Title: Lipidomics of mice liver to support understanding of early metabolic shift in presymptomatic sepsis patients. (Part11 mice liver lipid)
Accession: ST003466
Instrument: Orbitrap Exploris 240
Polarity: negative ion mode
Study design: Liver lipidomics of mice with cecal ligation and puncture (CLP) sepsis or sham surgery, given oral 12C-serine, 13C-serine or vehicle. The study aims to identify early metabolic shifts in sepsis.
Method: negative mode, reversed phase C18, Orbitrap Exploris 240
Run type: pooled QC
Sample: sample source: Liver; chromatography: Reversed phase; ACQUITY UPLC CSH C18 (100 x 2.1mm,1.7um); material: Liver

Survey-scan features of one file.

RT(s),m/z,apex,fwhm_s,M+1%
447,904.537,1.9e5,5,-
447,288.936,1.7e5,7,-
447,1051.525,1.6e5,4,-
448,892.173,4.9e5,5,-
448,988.550,2.7e5,5,-
448,869.564,1.5e5,5,-
448,856.510,1.3e6,7,59
448,859.184,1.0e6,6,67
448,918.481,6.9e5,7,50
448,864.576,4.6e5,7,-
448,856.133,2.9e5,5,-
448,812.128,2.8e5,4,-
448,607.138,2.3e5,8,-
448,936.537,1.8e5,4,55
449,747.516,1.3e6,9,65
449,920.206,3.3e5,5,-
449,986.469,3.3e5,5,67
449,749.580,2.9e5,7,-
449,854.134,2.6e5,5,-
449,924.078,1.4e6,5,-
449,922.075,1.1e6,5,87
449,231.932,4.6e5,4,-
449,655.093,3.3e5,8,-
449,950.494,2.4e5,18,-
450,842.548,3.9e5,8,-
450,855.133,3.8e5,7,-
450,227.493,2.7e5,9,-
450,902.180,2.5e5,5,-
451,744.069,6.6e5,7,-
451,672.101,6.5e5,9,-
451,931.150,6.4e5,7,76
451,673.097,5.0e5,8,-
451,918.205,3.8e5,8,-
451,811.127,3.4e5,7,-
451,789.097,3.0e5,5,-
451,852.522,2.9e5,4,-
451,653.086,1.3e6,8,-
451,203.087,1.2e6,12,-
451,744.051,1.0e6,8,-
451,744.208,8.5e5,7,-
451,863.178,5.1e5,5,-
451,203.074,4.8e5,11,-
451,919.207,3.6e5,7,-
451,746.049,3.5e5,6,-
451,774.114,2.4e5,5,-
451,922.502,2.0e5,5,-
452,655.065,1.1e6,7,55
452,744.227,1.1e6,8,-
452,654.087,1.0e6,7,-
452,745.225,8.3e5,8,-
452,953.122,6.6e5,9,76
452,934.523,3.7e5,14,-
452,813.539,2.8e5,7,-
452,773.112,2.8e5,7,-
452,227.497,2.4e5,13,-
453,671.100,1.1e6,8,-
453,201.071,6.9e5,10,-
453,567.087,5.4e5,8,50
453,878.215,4.0e5,10,-
453,521.083,3.7e5,10,-
453,674.098,3.1e5,8,-
453,686.152,1.1e6,7,70
453,967.174,6.4e5,7,91
453,865.164,4.8e5,5,-
453,580.495,4.2e5,8,-
453,916.539,4.1e5,14,-
453,863.164,4.1e5,6,-
454,203.082,4.8e5,12,-
455,792.532,1.3e6,15,-
455,744.561,2.8e5,9,-
455,952.145,2.7e5,5,-
455,889.252,2.0e5,7,-
455,685.151,1.4e6,8,-
455,877.121,1.0e6,7,63
455,969.174,6.9e5,7,60
455,742.538,4.1e5,9,-
456,667.200,4.3e5,6,-
456,936.540,2.7e5,12,-
456,890.252,2.6e5,5,-
456,491.090,2.4e5,7,-
456,200.638,1.6e5,6,-
457,717.144,1.0e6,7,35
457,639.127,3.5e5,9,46
457,951.142,2.1e5,9,-
457,804.515,2.0e5,5,-
457,638.149,1.8e5,7,-
457,641.105,1.2e6,7,66
457,886.523,3.7e5,18,-
457,637.148,2.6e5,7,-
457,881.121,1.8e5,9,-
457,924.137,1.8e5,10,-
457,683.172,1.7e5,7,-
457,836.544,1.6e5,5,-
458,373.045,3.8e5,9,-
458,859.114,1.7e5,7,-
459,445.084,1.3e6,8,34
459,793.534,6.7e5,14,-
459,794.530,5.5e5,15,-
459,828.196,2.6e5,8,-
459,854.522,7.7e5,13,52
459,923.499,1.7e5,9,64
459,842.207,1.6e5,5,86
460,829.193,8.8e5,8,75
460,607.328,3.0e5,14,31
460,1063.479,1.6e5,7,-
461,494.245,2.8e5,18,-
461,900.119,2.3e5,3,-
461,857.117,2.3e5,7,72
461,948.495,1.8e5,7,-
461,876.575,1.7e5,7,-
461,993.485,1.6e5,5,-
461,847.086,1.4e5,6,-
461,793.169,1.5e6,7,78
461,1000.505,8.4e5,11,55
461,938.535,7.9e5,9,65
461,892.084,7.0e5,5,73
461,819.550,5.0e5,18,51
461,954.509,2.7e5,7,-
461,1007.536,2.2e5,9,39
461,952.094,2.1e5,5,84
461,928.505,2.0e5,4,-
461,1130.463,2.0e5,9,-
461,938.474,1.8e5,9,-
461,984.527,1.7e5,5,-
461,990.481,1.7e5,7,72
462,860.519,4.7e5,8,41
463,820.191,3.8e5,6,-
463,821.189,3.5e5,5,74
463,1068.493,2.8e5,9,64
463,688.493,2.8e5,9,52
463,922.496,2.7e5,10,-
463,1006.523,1.7e5,7,-
463,346.018,4.1e5,11,-
463,1062.477,2.7e5,13,-
463,850.559,1.7e5,18,52
463,271.007,1.5e5,10,-
464,221.025,9.0e5,20,8
464,204.974,2.1e5,9,-
464,228.960,1.9e5,14,-
465,210.950,1.4e6,15,-
465,493.242,8.9e5,18,-
465,252.997,2.0e5,11,-
465,299.002,5.6e5,10,-
465,341.049,2.8e5,10,-
466,256.955,1.3e6,15,-
466,1094.508,1.6e5,14,58
467,964.548,4.2e5,16,-
467,862.092,4.2e5,7,56
467,1026.520,4.0e5,14,-
467,872.118,2.8e5,6,-
467,912.536,1.8e5,12,75
467,854.061,1.7e5,7,54
467,874.116,1.5e5,5,-
467,371.066,1.5e5,14,31
468,896.563,1.5e6,14,58
468,845.565,1.9e5,12,50
468,771.206,1.6e5,7,68
468,942.556,1.6e5,11,69
468,786.529,3.2e5,8,47
468,903.156,2.2e5,8,81
468,965.553,2.1e5,12,-
469,947.181,1.1e6,12,74
469,864.575,8.5e5,9,58
469,958.533,7.9e5,14,60
469,878.591,4.4e5,9,42
469,939.161,4.4e5,9,86
470,869.165,1.4e6,9,73
470,803.105,9.8e5,8,82
470,818.547,5.1e5,13,-
470,815.176,4.9e5,9,78
470,1027.524,2.2e5,14,-
470,931.141,1.9e5,10,-
470,1009.144,1.9e5,13,65
470,820.155,3.3e5,7,55
470,814.539,3.1e5,9,-
470,880.538,2.7e5,14,58
470,1480.029,2.6e5,6,39
470,852.491,2.5e5,10,-
470,1004.439,2.4e5,12,-
470,837.478,1.7e5,10,-
471,863.162,1.0e6,7,82
471,877.123,4.2e5,16,-
471,942.469,1.5e5,12,-
472,858.453,2.0e5,12,-
472,868.465,1.5e6,10,48
472,936.453,6.9e5,12,52
472,874.482,6.2e5,10,53
472,1478.023,5.9e5,7,89
472,836.475,3.7e5,11,-
472,796.466,3.2e5,11,45
472,872.488,2.7e5,7,60
472,901.484,2.1e5,7,-
472,853.492,1.8e5,9,-
472,815.542,1.6e5,11,-
472,1005.444,1.5e5,9,-
473,998.423,2.4e5,11,62
473,773.533,2.3e5,9,55
473,1027.156,2.1e5,4,-
473,932.101,2.0e5,6,-
473,880.124,1.5e5,11,-
474,249.978,4.5e5,3,-
474,235.926,3.4e5,3,-
474,239.949,3.0e5,4,-
474,225.897,2.9e5,2,-
474,231.932,2.8e5,5,-
474,219.845,2.6e5,3,-
474,215.868,2.1e5,3,-
474,221.843,2.0e5,3,-
474,933.107,1.9e5,8,77
474,883.433,1.6e5,8,86
474,207.837,1.5e5,2,-
474,217.866,1.4e5,2,-
475,1044.174,1.5e5,7,-
476,1050.152,1.5e6,12,102
476,1101.133,2.5e5,6,81
476,1090.106,3.2e5,21,-
476,1047.116,1.4e5,3,-
477,823.479,2.5e5,10,-
478,1092.103,3.8e5,18,-
478,993.201,3.1e5,12,-
478,1073.179,7.8e5,12,-
478,994.202,3.2e5,11,-
478,1028.194,2.3e5,8,-
479,995.198,4.9e5,13,-
479,1067.210,3.4e5,10,-
479,996.127,2.4e5,7,-
479,1038.210,2.1e5,7,-
479,1009.152,1.9e5,3,-
480,1031.093,1.0e6,14,-
480,595.100,3.9e5,7,-
480,288.936,2.6e5,12,-
480,970.164,2.1e5,6,-
480,1101.054,2.1e5,5,-
480,953.131,1.2e6,7,-
480,976.233,9.2e5,7,-
480,1006.151,7.4e5,7,-
480,955.127,5.9e5,12,50
480,203.082,5.1e5,11,-
480,988.210,4.8e5,8,79
480,300.044,3.0e5,3,-
480,932.225,2.7e5,8,-
480,311.169,2.1e5,24,-
481,580.070,9.6e5,8,-
481,1063.230,9.5e5,8,86
481,1071.179,9.4e5,12,96
481,671.119,8.1e5,5,47
481,953.109,6.8e5,6,-
481,1074.178,5.2e5,13,66
481,1008.154,3.9e5,8,-
481,788.165,3.4e5,7,-
481,933.221,3.0e5,7,-
481,655.159,2.8e5,8,-
482,985.212,1.0e6,6,73
482,729.177,6.1e5,9,74
482,317.072,5.5e5,7,-
482,787.164,4.2e5,9,-
482,315.057,3.8e5,8,-
482,1030.454,3.2e5,11,-
482,988.151,3.0e5,6,-
482,987.154,2.7e5,5,-
482,238.312,2.6e5,8,-
482,759.169,2.2e5,5,-
482,579.070,1.5e6,8,-
482,299.043,1.3e6,7,-
482,741.160,1.2e6,5,66
482,1034.157,4.2e5,8,92
482,1013.231,3.7e5,8,87
482,237.813,3.5e5,7,-
482,238.063,3.2e5,7,-
482,1089.184,2.6e5,8,104
482,1093.102,2.4e5,14,-
482,310.931,1.9e5,10,-
482,238.305,1.6e5,6,-
483,1030.092,1.4e6,17,-
483,1005.152,7.9e5,5,-
483,1007.153,7.6e5,6,-
483,937.182,5.6e5,6,73
483,996.198,3.7e5,12,-
483,765.481,3.1e5,5,-
483,894.482,1.5e6,10,-
483,1034.090,1.0e6,15,68
483,962.468,9.2e5,10,53
483,581.067,7.2e5,6,-
483,940.176,4.0e5,6,-
483,227.494,2.9e5,14,-
483,878.213,2.2e5,3,-
484,203.087,1.2e6,15,-
484,900.497,7.3e5,11,57
484,203.074,6.0e5,10,-
484,201.071,4.7e5,16,-
484,1024.437,3.0e5,10,-
484,995.125,2.7e5,11,-
484,879.207,2.5e5,5,-
485,731.176,3.3e5,8,-
485,997.196,2.9e5,12,-
485,862.489,4.8e5,10,51
485,582.067,2.7e5,7,-
485,968.485,2.2e5,5,-
486,822.481,4.3e5,10,-
486,848.486,3.3e5,14,67
486,594.123,3.0e5,16,-
487,744.208,9.3e5,8,-
487,895.484,8.5e5,10,37
487,654.088,8.3e5,9,67
487,840.575,4.8e5,8,44
487,745.225,7.0e5,9,55
488,653.087,1.2e6,10,-
488,1480.035,3.5e5,5,-
488,751.132,3.2e5,8,-
489,838.187,1.4e6,9,-
489,892.173,7.1e5,10,-
489,811.127,5.6e5,9,77
489,773.533,3.8e5,9,-
489,993.169,2.9e5,9,-
489,920.206,2.7e5,8,-
489,1046.114,2.0e5,10,-
489,796.598,1.9e5,8,-
489,858.186,1.7e5,6,-
489,671.098,1.1e6,8,55
489,744.227,9.7e5,8,-
489,744.051,9.5e5,9,-
489,859.183,7.9e5,8,74
489,744.069,5.6e5,8,-
489,746.048,4.0e5,6,-
489,918.206,3.4e5,7,-
489,982.090,3.2e5,5,78
489,772.465,2.7e5,10,72
490,852.574,1.4e6,16,61
490,913.455,3.1e5,12,-
490,1481.044,2.6e5,5,-
490,916.110,1.9e5,6,-
490,973.211,1.8e5,5,-
491,924.078,1.3e6,8,67
491,922.077,1.3e6,7,-
491,845.468,6.5e5,9,34
491,953.128,4.2e5,7,-
491,790.559,3.4e5,11,-
491,980.439,3.3e5,10,-
491,866.455,1.9e5,6,-
491,819.549,1.7e5,9,-
491,923.078,1.4e6,8,-
491,839.184,6.3e5,10,-
491,850.481,4.8e5,11,63
491,798.468,3.1e5,8,-
491,1055.044,3.0e5,7,-
491,876.478,2.1e5,9,-
491,826.559,1.7e5,20,-
492,880.194,1.3e6,8,80
492,790.538,4.5e5,7,51
492,812.474,3.8e5,8,-
492,1430.019,3.5e5,5,68
492,1057.042,3.4e5,8,58
492,856.597,1.6e5,7,-
493,879.194,1.4e6,8,-
493,844.465,1.3e6,9,-
493,912.453,7.1e5,10,-
493,1146.096,3.4e5,7,-
493,803.105,2.4e5,15,-
493,789.525,2.4e5,9,-
493,953.182,1.9e5,3,-
493,958.534,5.1e5,9,52
493,1147.094,3.9e5,8,60
493,818.547,2.6e5,10,-
493,974.422,2.5e5,7,-
493,918.472,1.9e5,5,-
494,571.085,3.2e5,7,-
494,1026.521,2.5e5,11,-
494,1042.413,1.7e5,5,-
494,880.537,1.5e5,8,-
495,896.561,9.2e5,10,51
495,902.114,4.2e5,9,-
495,878.121,3.4e5,18,82
495,788.524,3.1e5,9,-
495,810.566,3.0e5,9,-
495,1145.093,3.0e5,9,-
495,1101.050,2.6e5,7,109
495,971.168,1.5e5,3,-
495,1498.085,1.4e5,4,-
495,1085.129,5.8e5,10,-
495,757.191,3.8e5,8,77
495,445.084,3.8e5,9,36
495,967.174,3.2e5,20,69
495,1131.133,3.0e5,6,99
495,877.122,2.8e5,20,-
495,964.551,2.6e5,12,50
495,1089.124,2.1e5,8,-
495,831.191,2.1e5,6,-
496,595.100,1.2e6,8,58
496,713.145,3.9e5,14,73
496,1027.523,1.6e5,8,-
497,814.500,1.9e5,8,58
497,875.158,1.4e6,14,47
497,793.169,9.6e5,7,70
497,1086.130,5.8e5,9,97
497,893.086,3.1e5,7,-
497,829.193,2.8e5,7,71
497,1081.168,2.0e5,13,74
498,937.181,8.7e5,9,87
498,820.189,5.1e5,8,72
498,1005.166,2.8e5,9,79
